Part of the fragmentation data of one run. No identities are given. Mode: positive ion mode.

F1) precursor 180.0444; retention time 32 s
56.9652 360
97.0762 34
97.9914 272
98.9841 106
105.0335 999
106.0369 42
111.9681 118
113.9635 86
116.0018 122
128.9507 79
137.0820 74
140.0681 194
140.0810 43
146.9610 46

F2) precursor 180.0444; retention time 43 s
56.9653 573
97.9914 428
98.9842 172
105.0336 999
106.0367 57
111.9682 136
113.9637 134
116.0019 175
128.9505 48
137.0822 131
139.0179 42
139.9819 45
140.0681 309
140.0819 46

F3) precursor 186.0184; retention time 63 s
59.0607 35
84.9598 999
102.9702 78
104.0456 332
125.9857 60
127.0498 45
143.9969 186
145.0610 43
146.0579 46
183.8337 33

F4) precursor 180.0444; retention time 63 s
56.9652 760
97.9914 443
98.9841 197
105.0334 999
106.0370 70
111.9683 198
113.9636 197
116.0019 248
128.9501 62
131.9743 65
137.0822 59
139.0178 49
139.9821 195
140.0681 460

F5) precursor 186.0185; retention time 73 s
59.0609 61
60.0450 36
82.0788 36
84.9599 999
99.0550 41
102.9705 64
104.0456 327
116.0371 31
120.9811 48
125.9862 185
143.9969 191

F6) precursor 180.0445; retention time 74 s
56.9653 703
84.9600 37
97.9914 415
98.9841 179
105.0335 999
106.0366 39
111.9684 64
113.9636 137
116.0021 196
121.0650 33
137.0822 50
139.9821 152
140.0682 375
169.9768 31

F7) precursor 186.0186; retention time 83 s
82.0466 35
84.9598 999
102.9701 184
104.0456 285
120.9810 56
125.9862 210
143.9969 283

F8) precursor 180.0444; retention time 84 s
56.9653 969
74.0966 47
97.9913 605
98.9844 322
105.0335 999
106.0370 70
111.9681 143
113.9635 72
116.0019 315
116.9658 64
128.9507 82
139.0183 44
139.9814 281
140.0683 548

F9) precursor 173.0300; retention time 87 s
86.0965 267
89.0128 271
90.9765 326
98.0180 416
112.0288 104
121.0338 152
122.0191 405
130.9664 159
132.0034 169
132.1016 98
145.0359 52
148.9772 240
150.0142 999
173.0305 101

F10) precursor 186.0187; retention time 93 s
84.9598 999
88.0220 58
102.9700 215
104.0455 436
125.9861 208
143.9965 304

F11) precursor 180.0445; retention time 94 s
56.9653 999
97.9913 591
98.9841 286
105.0335 791
106.0365 31
111.9683 37
113.9636 127
116.0017 265
116.9656 43
128.9504 128
131.9740 58
139.0178 34
139.9815 208
140.0682 482

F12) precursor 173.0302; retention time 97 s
86.0964 250
89.0128 377
90.9767 447
98.0181 440
112.0286 168
121.0342 251
122.0191 526
130.9665 115
132.0034 232
132.1018 99
145.0348 39
148.9769 238
150.0142 999
173.0301 116

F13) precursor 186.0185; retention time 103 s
64.0163 95
73.8918 41
84.9597 999
88.0216 61
102.9701 79
104.0452 332
121.9658 83
125.9863 217
143.9968 222

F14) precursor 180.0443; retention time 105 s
56.9653 999
97.9914 578
98.9842 277
105.0335 575
113.9636 132
115.0469 45
116.0017 220
128.9505 141
131.9746 47
139.0180 76
139.9814 226
140.0682 486
152.1068 305
162.0914 112

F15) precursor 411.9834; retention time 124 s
59.0346 58
91.9260 88
106.0527 999
108.0450 76
137.0559 72
140.0165 96
155.9777 69
213.9625 85
346.9970 95
360.9717 448
370.9574 304
371.9604 94

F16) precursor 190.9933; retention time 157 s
101.0599 60
116.9660 298
121.9665 93
122.0192 80
128.0192 665
132.0034 227
139.9822 634
146.0301 86
150.0144 640
151.0356 275
167.9772 999
168.9773 90
173.0308 272
190.9938 393

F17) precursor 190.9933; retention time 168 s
73.0652 86
101.0594 102
116.9661 327
122.0192 209
128.0191 552
132.0037 209
139.9821 949
150.0143 818
151.0354 329
154.9690 82
167.9769 999
168.9781 75
173.0297 241
190.9931 387

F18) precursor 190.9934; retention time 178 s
105.9631 87
107.9668 84
116.9663 198
121.9664 94
122.0191 115
128.0191 528
132.0035 81
139.9821 864
146.0302 118
150.0143 719
151.0356 337
167.9771 999
173.0302 325
190.9929 393

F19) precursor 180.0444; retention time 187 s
56.9653 999
97.9913 555
98.9842 406
105.0335 414
113.9636 72
116.0019 216
116.9719 71
120.0149 63
139.0179 252
139.9888 60
140.0681 251
169.9771 81

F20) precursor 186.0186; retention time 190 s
61.0402 79
64.0162 652
84.9598 220
88.0214 107
99.0439 56
103.0502 70
104.0454 999
121.9662 340
123.9287 51
125.9863 51
144.1395 53
144.9821 250
145.0500 58
146.0589 212

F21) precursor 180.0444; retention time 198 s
56.9653 999
97.9914 639
98.9841 413
105.0335 365
113.9638 63
116.0019 226
116.9723 96
120.0150 64
128.9506 84
139.0177 255
139.9875 82
140.0681 180
169.9772 83

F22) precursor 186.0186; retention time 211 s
60.0448 49
64.0162 779
84.9598 117
88.0216 63
100.0758 52
104.0454 999
121.9662 471
144.0641 67
144.9821 333
146.0588 113
170.1531 52

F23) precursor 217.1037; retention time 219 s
106.9918 71
127.9490 55
135.0030 299
158.0029 363
165.0075 63
174.9554 76
176.0127 98
217.1045 999

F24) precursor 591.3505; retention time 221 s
91.0543 45
105.0699 38
233.1324 125
278.1898 999
279.1930 243
371.4261 35

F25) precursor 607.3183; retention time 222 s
91.0543 116
105.0701 48
117.0699 45
233.1321 159
278.1897 999
279.1938 208

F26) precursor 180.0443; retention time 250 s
56.9653 999
97.9914 582
98.9842 660
105.0335 309
113.9637 60
116.0018 170
116.9719 249
120.0149 87
139.0179 338
139.9882 310
140.0682 265
169.9772 60

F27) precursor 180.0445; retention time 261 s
56.9653 999
97.9914 508
98.9841 761
99.0917 34
105.0335 290
116.0017 175
116.9719 320
120.0149 107
128.9505 38
139.0178 304
139.9879 523
140.0108 37
140.0682 300
169.9769 37

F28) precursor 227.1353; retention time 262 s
55.9349 191
84.9599 282
117.9794 174
128.9506 485
146.9613 184
161.9689 192
163.0025 245
163.9402 622
169.9771 321
181.9503 305
184.9855 335
186.0185 516
186.9561 999
186.9812 179

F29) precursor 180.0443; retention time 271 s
56.9652 999
97.9913 540
98.9613 68
98.9841 764
105.0334 362
116.0019 216
116.9718 388
139.0178 314
139.9878 743
140.0108 32
140.0683 212
169.9771 39

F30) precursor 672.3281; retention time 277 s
268.0964 999
269.0997 153
286.1068 306
287.1101 47
314.1378 428
315.1411 79

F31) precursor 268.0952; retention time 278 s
116.9718 25
118.9671 20
131.9955 25
139.9877 63
141.9814 28
155.0111 40
157.0072 16
184.1113 20
212.1072 83
227.0570 25
227.0805 21
247.0722 44
248.0819 20
268.0964 999

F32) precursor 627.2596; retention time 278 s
268.0963 999
269.1000 172
286.1067 363
287.1087 61
313.1298 424
314.1357 278

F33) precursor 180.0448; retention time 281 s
56.9653 702
97.9912 419
98.9616 42
98.9841 637
105.0334 314
116.0019 120
116.9719 520
120.0150 77
139.0177 207
139.9878 999
140.0679 132

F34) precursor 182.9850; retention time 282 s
60.0449 63
61.0401 178
100.0757 47
118.9673 539
119.0098 47
120.0142 50
121.0150 338
122.0128 168
130.0203 87
139.9877 139
141.9834 999
142.0261 56
142.0449 65
143.0341 48

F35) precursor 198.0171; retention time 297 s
74.0967 46
74.9378 71
115.9641 940
133.9746 162
156.9907 999
158.1539 625

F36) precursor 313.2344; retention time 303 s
53.9709 38
186.8441 38
268.0966 243
313.2334 999

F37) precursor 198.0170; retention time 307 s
74.0968 34
74.9376 60
102.0912 36
115.9640 802
133.9748 135
156.9907 999
157.9940 43
158.1540 457

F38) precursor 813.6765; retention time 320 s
86.0965 100
124.9998 37
184.0733 999
185.0769 121
186.0776 48

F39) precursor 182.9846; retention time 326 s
118.9673 285
120.0150 343
121.0156 116
131.0178 78
133.0454 64
139.9878 247
141.9833 999
143.0239 91
143.0340 110

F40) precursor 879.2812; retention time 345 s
57.0704 68
93.8845 32
116.0527 320
128.1429 40
151.8739 34
172.1155 489
233.9825 32
471.1051 999
472.1087 216

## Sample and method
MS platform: Q Exactive
Preparation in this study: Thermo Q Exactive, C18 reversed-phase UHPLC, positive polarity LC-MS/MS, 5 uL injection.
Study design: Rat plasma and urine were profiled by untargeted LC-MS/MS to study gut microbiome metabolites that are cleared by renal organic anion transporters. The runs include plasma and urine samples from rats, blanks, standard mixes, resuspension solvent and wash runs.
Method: C18 RP-UHPLC, Q Exactive, positive mode
Run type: standard
Keywords: Urine, Plasma, metabolomics
Accession: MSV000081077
